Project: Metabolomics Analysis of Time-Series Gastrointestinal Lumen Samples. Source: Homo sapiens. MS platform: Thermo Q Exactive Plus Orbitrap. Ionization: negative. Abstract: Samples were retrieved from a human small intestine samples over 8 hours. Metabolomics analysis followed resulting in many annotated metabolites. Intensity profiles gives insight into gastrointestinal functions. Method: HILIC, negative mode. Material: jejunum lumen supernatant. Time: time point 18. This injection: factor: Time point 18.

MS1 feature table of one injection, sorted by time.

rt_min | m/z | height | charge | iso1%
6.76 | 129.0177 | 1.2e5 | - | -
6.76 | 494.3109 | 2.7e5 | 1 | 32
6.76 | 183.0146 | 2.6e5 | 1 | 6
6.77 | 75.0072 | 8.2e4 | - | -
6.77 | 117.9271 | 7.3e4 | - | -
6.78 | 263.1392 | 2.9e5 | 1 | 15
6.79 | 327.1339 | 9.5e4 | - | -
6.79 | 116.9269 | 6.0e5 | - | -
6.79 | 61.9868 | 3.4e5 | - | -
6.79 | 210.9303 | 2.9e5 | - | -
6.79 | 448.1599 | 7.4e4 | 1 | 26
6.79 | 170.8317 | 1.3e5 | - | -
6.79 | 250.9806 | 7.6e4 | - | -
6.79 | 172.8287 | 7.4e4 | - | -
6.80 | 102.9552 | 2.1e5 | - | -
6.80 | 173.0028 | 1.4e5 | - | -
6.80 | 65.0129 | 1.3e5 | - | -
6.80 | 168.8348 | 9.3e4 | - | -
6.81 | 315.8322 | 2.6e5 | 1 | 10
6.81 | 169.8325 | 2.1e5 | - | -
6.81 | 167.8353 | 2.0e5 | - | -
6.81 | 213.8785 | 1.9e5 | - | -
6.81 | 261.8914 | 1.7e5 | - | -
6.81 | 134.8929 | 1.3e5 | - | -
6.81 | 171.8300 | 9.0e4 | - | -
6.82 | 221.9017 | 4.9e5 | - | -
6.82 | 177.9115 | 2.0e5 | - | -
6.82 | 150.8851 | 1.9e5 | - | -
6.82 | 172.8410 | 1.8e5 | - | -
6.82 | 152.8821 | 1.8e5 | - | -
6.82 | 174.8381 | 1.7e5 | - | -
6.82 | 223.8989 | 1.7e5 | - | -
6.82 | 265.1316 | 1.1e5 | - | -
6.82 | 263.8885 | 9.7e4 | - | -
6.82 | 297.8681 | 9.4e4 | - | -
6.82 | 198.8071 | 8.8e4 | - | -
6.82 | 299.8650 | 8.6e4 | - | -
6.82 | 485.1651 | 8.0e4 | 1 | 27
6.82 | 181.8361 | 7.6e4 | - | -
6.82 | 161.8408 | 3.0e5 | - | -
6.82 | 205.8384 | 2.9e5 | - | -
6.82 | 159.8436 | 2.4e5 | - | -
6.82 | 219.8442 | 2.3e5 | - | -
6.82 | 448.3055 | 2.3e5 | 1 | 24
6.82 | 207.8355 | 2.3e5 | - | -
6.82 | 256.8210 | 2.1e5 | 1 | 29
6.82 | 96.9205 | 2.0e5 | - | -
6.82 | 253.8258 | 1.9e5 | - | -
6.82 | 221.8413 | 1.4e5 | - | -
6.82 | 402.1213 | 1.3e5 | 1 | 23
6.82 | 116.0023 | 1.3e5 | - | -
6.82 | 108.9003 | 9.4e4 | - | -
6.82 | 261.8123 | 9.4e4 | - | -
6.82 | 117.9994 | 9.3e4 | - | -
6.82 | 125.8715 | 7.9e4 | - | -
6.82 | 493.1451 | 7.9e4 | - | -
6.82 | 211.8728 | 7.4e4 | - | -
6.83 | 464.3002 | 6.5e5 | 1 | 30
6.83 | 162.8407 | 5.8e5 | - | -
6.83 | 164.8378 | 5.7e5 | - | -
6.83 | 70.9445 | 3.9e5 | - | -
6.83 | 166.8341 | 3.0e5 | - | -
6.83 | 96.9680 | 1.6e5 | - | -
6.83 | 168.8307 | 1.1e5 | - | -
6.83 | 511.2897 | 9.9e4 | - | -
6.83 | 509.2737 | 9.6e4 | 1 | 11
6.83 | 154.8672 | 8.0e4 | - | -
6.84 | 153.8670 | 6.1e5 | - | -
6.84 | 210.9301 | 4.6e5 | - | -
6.84 | 100.9320 | 4.0e5 | - | -
6.84 | 155.8641 | 3.7e5 | - | -
6.84 | 286.9110 | 1.6e5 | - | -
6.84 | 187.0365 | 1.2e5 | - | -
6.84 | 288.9076 | 1.0e5 | - | -
6.84 | 209.9329 | 1.0e5 | - | -
6.84 | 212.9261 | 8.9e4 | - | -
6.84 | 194.9045 | 1.3e5 | - | -
6.84 | 144.9219 | 1.1e5 | - | -
6.85 | 80.9733 | 2.3e5 | - | -
6.85 | 312.9073 | 1.1e5 | 1 | 30
6.86 | 100.9320 | 3.0e5 | - | -
6.87 | 80.9733 | 4.8e5 | - | -
6.87 | 82.9525 | 7.8e4 | - | -
6.87 | 293.1497 | 1.8e5 | 1 | 19
6.88 | 132.9218 | 1.2e5 | - | -
6.88 | 80.9733 | 5.1e5 | 1 | 2
6.89 | 198.9529 | 1.3e5 | - | -
6.89 | 153.8670 | 3.6e5 | - | -
6.90 | 330.9179 | 1.3e5 | - | -
6.90 | 229.1546 | 4.1e5 | 1 | 13
6.90 | 136.8900 | 3.0e5 | - | -
6.90 | 82.9525 | 2.4e5 | - | -
6.90 | 172.9564 | 2.2e5 | - | -
6.90 | 236.9284 | 2.0e5 | - | -
6.90 | 115.9191 | 2.0e5 | - | -
6.90 | 194.9045 | 1.5e5 | - | -
6.90 | 191.8150 | 1.4e5 | - | -
6.90 | 312.9072 | 1.2e5 | - | -
6.90 | 135.8932 | 9.4e4 | - | -
6.90 | 174.9519 | 8.6e4 | - | -
6.90 | 276.9769 | 7.5e4 | - | -
6.91 | 153.8670 | 5.9e5 | - | -
6.91 | 210.9300 | 5.8e5 | - | -
6.91 | 155.8641 | 4.0e5 | - | -
6.91 | 286.9109 | 1.7e5 | - | -
6.91 | 288.9075 | 1.2e5 | - | -
6.91 | 212.9262 | 1.2e5 | - | -
6.91 | 209.9329 | 1.1e5 | - | -
6.91 | 96.9585 | 1.0e5 | - | -
6.91 | 157.8612 | 7.6e4 | - | -
6.92 | 96.9680 | 1.6e5 | - | -
6.92 | 213.8785 | 1.5e5 | - | -
6.92 | 315.8322 | 1.4e5 | - | -
6.92 | 75.0072 | 1.2e5 | - | -
6.92 | 317.8290 | 1.1e5 | - | -
6.92 | 156.8457 | 8.3e4 | - | -
6.92 | 154.8672 | 7.5e4 | - | -
6.92 | 78.9575 | 7.5e4 | - | -
6.93 | 164.8378 | 6.1e5 | - | -
6.93 | 162.8406 | 5.4e5 | 1 | 14
6.93 | 464.3001 | 4.7e5 | 1 | 32
6.93 | 166.8342 | 3.6e5 | - | -
6.93 | 219.8442 | 3.1e5 | - | -
6.93 | 96.9205 | 2.5e5 | - | -
6.93 | 253.8258 | 2.2e5 | - | -
6.93 | 221.8412 | 2.0e5 | - | -
6.93 | 116.0022 | 1.5e5 | - | -
6.93 | 168.8307 | 1.5e5 | - | -
6.93 | 330.2023 | 1.4e5 | 1 | 17
6.93 | 495.2221 | 1.0e5 | 1 | 30
6.93 | 260.8150 | 9.5e4 | - | -
6.93 | 117.9993 | 9.0e4 | - | -
6.93 | 370.1526 | 8.2e4 | - | -
6.94 | 161.8408 | 3.5e5 | - | -
6.94 | 116.9271 | 3.5e5 | - | -
6.94 | 228.0363 | 3.1e5 | 1 | 8
6.94 | 159.8436 | 2.7e5 | - | -
6.94 | 256.8210 | 2.6e5 | 1 | 28
6.94 | 152.8821 | 2.3e5 | - | -
6.94 | 261.8122 | 1.8e5 | - | -
6.94 | 169.8325 | 1.8e5 | - | -
6.94 | 163.8379 | 1.7e5 | - | -
6.94 | 448.1599 | 1.5e5 | 1 | 21
6.94 | 167.8353 | 1.4e5 | - | -
6.94 | 185.0302 | 1.4e5 | - | -
6.94 | 357.2133 | 1.3e5 | - | -
6.94 | 448.3054 | 1.3e5 | 1 | 45
6.94 | 393.1898 | 1.1e5 | - | -
6.94 | 183.0146 | 1.0e5 | - | -
6.94 | 171.8299 | 9.7e4 | - | -
6.94 | 192.0280 | 8.2e4 | - | -
6.94 | 232.8527 | 8.2e4 | - | -
6.94 | 74.9386 | 7.5e4 | - | -
6.94 | 205.8384 | 5.0e5 | - | -
6.94 | 207.8355 | 5.0e5 | - | -
6.94 | 70.9445 | 4.2e5 | - | -
6.94 | 72.9415 | 3.4e5 | - | -
6.94 | 150.8851 | 1.9e5 | - | -
6.94 | 181.8361 | 1.7e5 | - | -
6.94 | 209.8326 | 1.6e5 | - | -
6.94 | 179.8390 | 1.5e5 | - | -
6.94 | 125.8715 | 1.3e5 | - | -
6.94 | 211.8727 | 8.3e4 | - | -
6.94 | 154.8792 | 7.7e4 | - | -
6.94 | 161.8483 | 7.6e4 | - | -
6.95 | 172.8410 | 2.7e5 | - | -
6.95 | 174.8381 | 2.4e5 | - | -
6.95 | 176.8352 | 8.9e4 | - | -
6.95 | 84.9496 | 8.4e4 | - | -
6.95 | 127.8686 | 8.3e4 | - | -
6.95 | 353.0867 | 7.7e4 | 1 | 13
6.95 | 128.9976 | 7.3e4 | - | -
6.95 | 221.9016 | 5.8e5 | - | -
6.95 | 193.8143 | 3.0e5 | - | -
6.95 | 177.9115 | 2.6e5 | - | -
6.95 | 158.8453 | 2.5e5 | - | -
6.95 | 191.0547 | 2.2e5 | - | -
6.95 | 223.8988 | 1.9e5 | - | -
6.95 | 75.0072 | 1.5e5 | - | -
6.95 | 213.8877 | 7.7e4 | - | -
6.95 | 268.8000 | 7.7e4 | - | -
6.96 | 116.9269 | 3.9e5 | - | -
6.96 | 173.0028 | 1.2e5 | - | -
6.96 | 139.0245 | 1.0e5 | - | -
6.96 | 179.9087 | 9.4e4 | - | -
6.96 | 210.8411 | 8.4e4 | - | -
6.96 | 215.8673 | 7.2e4 | - | -
6.97 | 123.9005 | 8.6e4 | - | -
6.97 | 318.9987 | 8.2e4 | - | -
6.97 | 261.8915 | 2.0e5 | - | -
6.97 | 261.0403 | 1.6e5 | - | -
6.97 | 299.8650 | 1.3e5 | - | -
6.98 | 211.1316 | 5.9e5 | 1 | 11
6.98 | 261.1235 | 4.5e5 | 1 | 14
6.98 | 210.1253 | 1.4e5 | - | -
6.98 | 263.8885 | 1.4e5 | - | -
6.98 | 297.8680 | 1.2e5 | - | -
6.98 | 239.0582 | 8.4e4 | - | -
6.98 | 342.1658 | 7.4e4 | - | -
6.99 | 100.9320 | 4.2e5 | - | -
